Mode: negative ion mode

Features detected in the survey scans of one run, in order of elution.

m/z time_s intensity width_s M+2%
338.875 1085 1.1e1 3 -
906.490 1085 8.1e0 3 -
183.017 1085 1.3e1 3 -
424.776 1086 4.5e1 4 -
543.674 1086 1.4e1 4 -
714.583 1086 2.4e1 5 -
162.935 1086 1.5e1 6 -
116.927 1087 2.2e1 9 -
180.902 1087 1.2e1 5 -
144.945 1087 1.2e1 8 -
537.705 1088 2.9e1 4 -
216.864 1088 1.4e1 3 -
661.641 1088 1.1e1 6 -
115.919 1088 1.0e1 9 -
364.795 1088 3.7e1 7 -
557.677 1088 1.4e1 4 -
101.937 1088 1.0e1 4 -
919.507 1088 6.1e0 5 -
100.931 1089 1.5e1 6 -
677.606 1089 1.4e1 4 -
150.917 1089 1.3e1 6 -
331.801 1089 8.4e0 6 -
611.723 1089 1.5e1 3 -
496.716 1090 3.4e1 4 -
294.838 1090 1.6e1 6 -
621.629 1090 1.1e1 3 -
693.613 1090 1.1e1 2 -
206.971 1090 1.6e1 9 -
171.873 1090 1.5e1 4 -
183.013 1090 1.4e1 4 -
430.715 1090 6.9e0 5 -
178.985 1091 1.1e1 3 -
537.718 1091 1.7e1 4 -
245.801 1091 1.1e1 5 -
291.799 1091 8.1e0 4 -
568.709 1092 2.0e1 5 -
261.872 1092 2.0e1 4 -
101.940 1092 1.2e1 4 -
757.598 1092 1.2e1 4 -
554.711 1093 1.7e1 5 -
